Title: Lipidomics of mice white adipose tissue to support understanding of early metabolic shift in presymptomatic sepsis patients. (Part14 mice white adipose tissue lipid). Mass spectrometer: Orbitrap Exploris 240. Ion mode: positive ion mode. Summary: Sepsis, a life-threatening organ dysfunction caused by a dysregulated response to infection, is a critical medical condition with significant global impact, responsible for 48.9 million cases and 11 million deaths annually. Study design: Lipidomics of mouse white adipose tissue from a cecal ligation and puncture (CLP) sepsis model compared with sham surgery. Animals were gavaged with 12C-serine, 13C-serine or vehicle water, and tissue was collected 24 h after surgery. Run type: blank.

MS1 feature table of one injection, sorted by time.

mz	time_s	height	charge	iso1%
820.603	475	5.6e4	-	-
289.940	476	5.3e4	-	-
735.110	479	6.9e4	-	-
661.495	479	5.1e4	-	-
796.417	480	5.0e4	-	-
849.632	480	5.0e4	-	-
741.543	481	6.2e4	-	-
639.398	481	5.0e4	-	-
952.301	482	1.8e5	-	-
864.641	482	5.8e4	-	-
796.585	482	5.6e4	-	-
980.332	483	1.2e5	1	90
954.301	483	9.5e4	-	-
968.316	483	6.2e4	-	-
779.576	483	5.5e4	-	-
811.101	483	6.7e4	-	-
955.300	484	1.0e5	-	-
771.902	484	6.0e4	-	-
790.588	484	5.7e4	-	-
595.372	484	5.4e4	-	-
953.302	484	1.3e5	-	-
966.316	484	8.1e4	1	79
714.525	484	6.0e4	-	-
665.499	484	5.9e4	-	-
499.816	484	5.6e4	-	-
855.972	484	5.5e4	-	-
849.884	485	7.3e4	-	-
615.455	485	7.0e4	2	74
850.135	485	6.8e4	-	-
820.601	485	6.3e4	-	-
720.534	486	1.1e5	-	-
716.520	486	7.4e4	-	-
720.671	486	6.9e4	-	-
636.479	486	6.9e4	-	-
835.619	486	6.1e4	-	-
740.222	486	6.0e4	-	-
573.861	486	6.0e4	-	-
789.577	486	6.0e4	-	-
778.914	486	5.8e4	-	-
701.861	486	5.1e4	-	-
746.562	486	5.1e4	-	-
391.284	486	5.1e4	-	-
485.387	486	4.9e4	-	-
736.541	486	7.9e4	-	-
469.296	486	7.2e4	-	-
543.842	486	7.1e4	-	-
837.613	486	6.4e4	-	-
695.522	486	5.7e4	-	-
813.429	486	5.3e4	-	-
371.979	486	5.1e4	-	-
273.167	486	4.8e4	-	-
838.569	487	1.0e5	-	-
759.568	487	9.4e4	-	-
796.418	487	9.3e4	-	-
751.601	487	7.7e4	-	-
731.535	487	7.5e4	-	-
305.303	487	5.9e4	-	-
869.147	487	5.7e4	-	-
759.900	487	5.7e4	-	-
686.506	487	5.3e4	-	-
818.593	488	1.1e5	-	-
307.950	488	7.9e4	-	-
912.587	488	7.3e4	-	-
480.157	488	6.5e4	-	-
447.283	488	6.2e4	-	-
905.554	488	1.2e5	1	42
791.569	488	1.1e5	1	67
810.603	488	8.8e4	-	-
724.042	488	7.3e4	-	-
733.549	488	7.2e4	-	-
537.147	488	6.8e4	-	-
371.227	488	4.8e4	-	-
228.105	489	1.6e5	-	-
754.707	489	9.2e4	-	-
937.571	489	8.2e4	-	-
843.583	489	7.6e4	-	-
579.362	489	5.5e4	-	-
540.411	489	4.9e4	-	-
837.566	490	2.0e5	-	-
710.520	490	6.8e4	-	-
557.850	490	4.9e4	-	-
203.086	490	1.8e5	-	-
864.896	490	6.5e4	-	-
720.874	490	5.8e4	3	78
772.235	490	5.7e4	-	-
749.835	490	5.7e4	-	-
609.881	490	5.6e4	-	-
568.348	490	5.3e4	-	-
672.526	490	5.3e4	-	-
584.358	491	5.6e4	-	-
436.400	491	5.1e4	-	-
760.224	492	1.0e5	-	-
675.419	492	5.5e4	-	-
396.284	492	9.7e4	2	45
820.602	492	6.8e4	-	-
701.193	492	5.1e4	-	-
690.500	494	7.6e4	-	-
322.002	494	5.4e4	-	-
798.593	494	5.1e4	-	-
662.832	494	4.8e4	-	-
782.082	495	4.9e4	-	-
680.480	496	1.0e5	1	64
789.577	498	6.7e4	-	-
764.562	498	5.0e4	-	-
864.642	508	7.5e4	-	-
631.895	510	5.3e4	-	-
857.294	512	4.8e4	-	-
878.905	519	5.3e4	2	81
879.155	520	5.1e4	-	-
739.887	522	5.4e4	-	-
631.895	527	4.9e4	-	-
798.923	529	5.1e4	-	-
789.237	532	5.3e4	1	63
788.233	534	4.8e4	-	-
745.548	535	5.2e4	-	-
655.212	537	5.6e4	-	-
654.211	538	7.4e4	-	-
893.665	539	5.0e4	-	-
788.233	543	5.0e4	-	-
747.261	546	5.4e4	-	-
282.905	548	2.3e5	-	-
660.308	548	5.6e4	-	-
789.577	548	4.8e4	-	-
811.103	549	5.3e4	-	-
677.334	550	6.2e4	-	-
908.177	551	6.5e4	-	-
511.355	553	7.1e4	-	-
665.500	554	5.5e4	-	-
477.301	554	5.4e4	-	-
907.926	554	4.9e4	-	-
1194.817	559	6.8e4	-	-
1215.748	559	5.1e4	1	74
869.146	563	4.9e4	-	-
759.901	563	6.6e4	-	-
834.218	564	1.4e5	1	80
776.572	564	5.3e4	-	-
379.014	567	1.3e5	-	-
760.585	567	5.5e4	-	-
789.576	573	5.1e4	-	-
690.264	573	1.2e5	1	37
789.234	575	1.9e5	1	71
922.939	575	5.6e4	-	-
835.620	575	5.4e4	-	-
788.233	576	2.2e5	-	-
820.603	577	5.2e4	-	-
705.520	578	5.1e4	-	-
694.521	583	5.2e4	-	-
922.684	584	5.0e4	-	-
817.610	586	5.5e4	-	-
753.562	586	5.0e4	-	-
894.187	589	5.6e4	-	-
753.563	591	5.3e4	-	-
937.197	598	5.3e4	-	-
749.549	599	5.4e4	-	-
631.895	602	5.5e4	-	-
835.220	603	2.1e5	-	-
838.217	603	6.0e4	-	-
778.581	603	5.7e4	-	-
617.887	604	4.9e4	-	-
789.576	604	6.2e4	-	-
585.444	604	4.8e4	-	-
837.218	605	9.2e4	-	-
776.572	605	5.0e4	-	-
753.566	605	4.9e4	-	-
681.846	606	5.7e4	-	-
301.141	606	5.6e4	-	-
777.575	607	5.2e4	-	-
875.652	608	5.3e4	-	-
798.593	609	5.4e4	-	-
659.481	610	6.5e4	-	-
557.850	611	4.9e4	-	-
485.388	612	5.3e4	-	-
510.400	612	5.0e4	-	-
836.219	612	1.9e5	-	-
720.874	612	6.6e4	-	-
869.148	612	5.6e4	-	-
753.560	613	7.3e4	-	-
951.706	614	5.3e4	-	-
739.887	615	5.0e4	-	-
743.545	616	5.0e4	-	-
847.618	616	5.0e4	-	-
334.915	618	5.2e4	-	-
529.332	619	5.1e4	-	-
778.916	620	6.1e4	-	-
798.262	622	5.6e4	-	-
739.888	622	5.0e4	-	-
391.284	624	5.1e4	-	-
256.300	625	4.8e4	-	-
668.619	626	1.3e5	-	-
226.891	627	7.8e4	-	-
906.259	627	4.8e4	-	-
706.496	628	8.0e4	-	-
669.622	628	6.7e4	-	-
707.496	628	6.3e4	-	-
687.506	628	5.0e4	-	-
662.497	629	5.6e4	-	-
1029.319	629	5.4e4	-	-
765.578	629	1.5e5	1	25
1055.352	629	8.2e4	-	-
718.529	629	6.0e4	-	-
897.666	629	4.8e4	-	-
710.519	630	1.7e5	-	-
739.553	630	1.6e5	-	-
751.561	630	1.1e5	-	-
1026.320	630	1.1e5	1	97
1054.353	630	7.6e4	-	-
839.624	630	6.5e4	-	-
617.887	630	5.4e4	-	-
702.413	631	1.1e5	-	-
791.588	631	7.1e4	-	-
981.598	631	5.9e4	-	-
798.592	631	5.8e4	-	-
447.282	631	5.6e4	-	-
739.886	631	5.2e4	3	121
724.041	631	5.1e4	-	-
682.486	631	1.2e5	-	-
688.521	631	7.7e4	-	-
778.583	631	6.7e4	-	-
701.193	631	5.9e4	-	-
477.302	631	5.8e4	-	-
694.523	631	4.9e4	-	-
1056.352	632	7.3e4	-	-
593.442	632	5.4e4	-	-
672.526	632	5.0e4	-	-
721.507	633	9.1e4	-	-
740.555	633	6.4e4	-	-
832.241	633	6.3e4	1	77
340.864	633	5.6e4	-	-
701.408	633	1.8e5	-	-
665.461	633	1.5e5	-	-
220.935	633	1.2e5	-	-
217.105	633	6.1e4	-	-
840.124	633	5.5e4	-	-
750.558	634	1.9e5	-	-
412.863	634	6.7e4	-	-
798.263	634	6.5e4	-	-
1398.989	634	5.6e4	-	-
538.539	634	4.8e4	-	-
745.548	636	7.2e4	-	-
610.625	637	1.2e5	-	-
716.521	637	5.3e4	-	-
637.469	637	5.0e4	-	-
350.892	638	1.8e5	-	-
537.535	638	1.2e5	-	-
753.562	641	5.4e4	-	-
868.645	641	5.9e4	-	-
701.526	642	9.5e4	-	-
966.219	642	6.1e4	-	-
593.442	642	5.4e4	-	-
682.180	643	5.4e4	-	-
730.534	644	5.4e4	-	-
281.051	645	5.1e4	-	-
720.538	646	7.1e4	-	-
731.535	646	5.6e4	-	-
612.163	649	5.2e4	-	-
749.547	650	4.9e4	-	-
304.896	651	6.6e4	-	-
301.142	652	5.2e4	-	-
753.563	655	5.5e4	-	-
682.180	660	4.9e4	-	-
716.521	660	6.8e4	-	-
776.575	661	5.4e4	-	-
601.374	662	6.0e4	-	-
749.548	662	5.1e4	-	-
803.588	663	5.6e4	-	-
701.193	663	5.1e4	-	-
789.577	667	4.9e4	-	-
568.348	668	5.0e4	-	-
703.507	671	4.9e4	-	-
798.262	672	5.0e4	-	-
869.146	674	5.9e4	-	-
745.548	679	5.9e4	-	-
739.887	680	4.9e4	-	-
595.372	681	5.4e4	-	-
811.604	695	4.9e4	-	-
425.915	697	8.1e4	-	-
856.637	697	5.0e4	-	-
637.469	697	5.6e4	-	-
799.798	697	4.8e4	-	-
701.193	698	4.9e4	-	-
803.589	703	5.0e4	-	-
745.547	704	4.9e4	-	-
818.593	705	6.6e4	-	-
659.481	709	6.1e4	-	-
840.125	709	5.2e4	-	-
745.548	720	7.3e4	-	-
836.957	721	5.8e4	-	-
631.895	726	4.9e4	-	-
765.576	726	4.8e4	-	-
789.577	727	5.9e4	-	-
835.618	727	5.2e4	-	-
728.229	728	5.7e4	-	-
624.138	729	5.8e4	-	-
557.850	730	5.4e4	-	-
810.603	730	5.4e4	-	-
776.573	730	5.1e4	-	-
762.560	730	4.9e4	-	-
908.237	731	8.6e4	-	-
803.589	731	6.2e4	-	-
910.238	733	6.2e4	-	-
909.239	735	7.0e4	-	-
875.652	735	4.8e4	-	-
817.608	739	6.0e4	-	-
701.194	748	5.4e4	-	-
820.600	749	6.8e4	-	-
893.299	751	1.8e5	-	-
894.298	754	1.6e5	1	49
892.298	754	2.1e5	-	-
832.605	757	4.9e4	-	-
908.238	759	9.1e4	1	77
862.252	760	1.0e5	1	84
418.880	764	8.3e4	-	-
1038.770	766	6.2e4	-	-
730.534	766	5.3e4	-	-
718.295	768	1.3e5	1	45
272.876	768	7.0e4	-	-
480.850	773	6.0e4	-	-
266.927	774	4.9e4	-	-
749.548	779	5.1e4	-	-
579.362	780	6.3e4	-	-
624.138	781	5.4e4	-	-
705.519	782	6.4e4	-	-
477.803	783	5.4e4	-	-
909.555	783	6.9e4	-	-
595.372	783	6.5e4	-	-
821.503	783	4.9e4	-	-
1053.532	784	1.2e5	-	-
565.855	784	8.2e4	-	-
551.345	784	7.5e4	-	-
981.598	784	5.2e4	-	-
965.713	785	7.7e4	-	-
513.419	785	6.8e4	-	-
673.414	785	5.7e4	-	-
390.401	785	5.3e4	-	-
631.894	785	5.0e4	-	-
543.340	785	1.1e5	-	-
521.829	785	8.3e4	-	-
717.440	785	7.1e4	-	-
617.385	785	5.8e4	-	-
643.151	786	1.1e5	-	-
598.453	786	9.0e4	-	-
846.433	787	1.6e5	-	-
779.738	787	1.1e5	-	-
617.466	787	9.2e4	-	-
898.663	787	7.5e4	-	-
278.893	787	7.4e4	-	-
833.605	787	1.6e5	-	-
659.482	787	1.0e5	-	-
499.314	787	1.0e5	-	-
893.545	787	8.6e4	-	-
321.264	787	8.5e4	-	-
864.526	788	1.2e5	-	-
335.279	788	1.2e5	-	-
890.650	788	1.2e5	-	-
850.129	788	9.9e4	-	-
369.428	788	8.8e4	-	-
704.518	789	2.0e5	-	-
762.726	789	1.6e5	-	-
484.384	789	2.3e5	-	-
731.202	790	2.3e5	3	113
783.326	790	1.9e5	-	-
1053.029	790	1.6e5	-	-
777.402	790	1.2e5	-	-
736.041	791	2.2e5	-	-
1068.294	791	2.1e5	-	-
745.880	791	2.0e5	-	-
927.187	791	1.8e5	-	-
394.353	791	1.5e5	-	-
778.325	791	2.3e5	-	-
658.511	791	2.3e5	-	-
875.985	791	2.2e5	-	-
600.468	791	2.2e5	-	-
884.648	791	2.2e5	-	-
869.446	791	2.2e5	-	-
869.848	791	2.2e5	-	-
821.103	791	2.1e5	-	-
711.525	791	2.0e5	-	-
616.463	791	1.9e5	-	-
926.271	791	1.9e5	-	-
738.375	791	1.8e5	-	-
681.845	791	1.6e5	-	-
610.624	791	1.5e5	-	-
796.417	792	2.3e5	-	-
774.901	792	2.2e5	-	-
897.664	792	2.1e5	2	95
1082.053	792	2.0e5	2	122
926.683	793	2.3e5	-	-
813.096	793	2.1e5	-	-
701.192	793	2.3e5	3	131
741.259	793	2.2e5	-	-
881.459	793	2.1e5	-	-
853.625	793	2.1e5	-	-
781.949	793	2.0e5	-	-
934.027	793	1.8e5	-	-
767.191	794	2.1e5	-	-
626.235	794	2.0e5	-	-
856.304	795	2.3e5	3	168
855.624	796	2.3e5	-	-
884.220	798	2.3e5	-	-
767.677	798	2.3e5	3	146
